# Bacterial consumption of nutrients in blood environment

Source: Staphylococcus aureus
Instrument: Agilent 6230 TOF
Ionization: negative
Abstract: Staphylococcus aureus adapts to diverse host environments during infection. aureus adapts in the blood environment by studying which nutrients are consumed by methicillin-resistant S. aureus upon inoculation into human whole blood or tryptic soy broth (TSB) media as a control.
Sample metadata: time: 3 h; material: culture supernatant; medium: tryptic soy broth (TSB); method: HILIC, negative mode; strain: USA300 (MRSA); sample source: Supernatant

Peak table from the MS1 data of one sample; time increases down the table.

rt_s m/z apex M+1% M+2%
696 665.340 1.0e4 - -
696 242.942 1.0e4 - -
696 435.159 9.2e3 - -
696 697.412 6.6e3 - -
697 614.333 4.2e4 - -
697 367.175 3.9e4 - -
697 230.075 3.4e4 - -
697 203.055 3.2e4 - -
697 753.433 1.8e4 51 -
697 615.326 1.6e4 - -
697 355.232 1.6e4 - -
697 402.173 1.4e4 - -
697 343.043 1.4e4 - -
697 449.176 1.3e4 - -
697 662.301 1.2e4 46 -
697 616.321 1.1e4 - -
697 357.140 1.0e4 - -
697 205.054 1.0e4 - -
697 715.376 9.4e3 - -
697 673.368 8.0e3 - -
697 601.281 7.8e3 - -
697 656.368 6.4e3 - -
697 299.050 6.2e3 - -
698 421.224 3.9e4 - -
698 523.265 3.9e4 30 37
698 84.008 2.0e4 - -
698 374.069 1.8e4 - -
698 211.082 1.7e4 - -
698 661.286 1.6e4 - -
698 119.946 1.6e4 - -
698 129.975 1.1e4 - -
698 498.227 1.0e4 - -
698 277.186 1.0e4 - -
698 351.087 9.1e3 - -
698 505.279 8.4e3 - -
698 136.984 8.3e3 - -
698 725.387 7.8e3 - -
698 717.394 7.5e3 - -
698 606.284 7.1e3 - -
698 648.328 6.7e3 - -
699 322.068 5.3e4 - -
699 372.223 3.7e4 - -
699 832.423 3.2e4 48 25
699 521.283 2.4e4 - -
699 646.310 2.1e4 41 -
699 347.162 1.4e4 - -
699 260.135 1.2e4 - -
699 474.240 1.1e4 - -
699 314.183 1.0e4 - -
699 243.093 1.0e4 - -
699 636.406 9.9e3 - -
699 443.261 9.8e3 - -
699 361.160 9.5e3 - -
699 409.187 9.3e3 - -
699 566.288 8.5e3 - -
699 323.078 7.8e3 - -
699 86.988 7.5e3 - -
699 611.293 6.9e3 - -
699 121.943 6.4e3 - -
700 337.163 3.9e4 - -
700 213.084 3.5e4 - -
700 386.239 3.1e4 28 -
700 517.282 2.5e4 - -
700 402.231 2.4e4 - -
700 407.215 2.4e4 - -
700 293.133 2.2e4 - -
700 415.182 2.0e4 - -
700 683.400 1.9e4 42 -
700 339.161 1.6e4 - -
700 586.353 1.5e4 - -
700 492.256 1.3e4 - -
700 245.024 1.2e4 - -
700 475.232 1.1e4 - -
700 496.247 1.1e4 - -
700 539.279 1.0e4 - -
700 618.330 9.7e3 - -
700 518.276 8.9e3 - -
700 630.330 8.2e3 - -
700 690.311 7.7e3 - -
700 700.336 7.4e3 - -
700 577.299 6.3e3 - -
700 413.170 6.1e3 - -
701 1158.093 3.2e4 - -
701 422.216 2.9e4 - -
701 438.209 1.8e4 - -
701 190.038 1.8e4 - -
701 575.291 1.6e4 52 -
701 522.273 1.6e4 - -
701 477.252 1.5e4 - -
701 468.223 1.1e4 - -
701 469.212 9.8e3 - -
701 362.133 9.6e3 - -
701 410.191 8.6e3 - -
701 456.267 8.4e3 - -
701 316.947 8.1e3 - -
701 329.115 7.3e3 - -
701 441.054 7.1e3 - -
701 192.034 7.0e3 - -
701 596.369 7.0e3 - -
701 218.962 6.2e3 - -
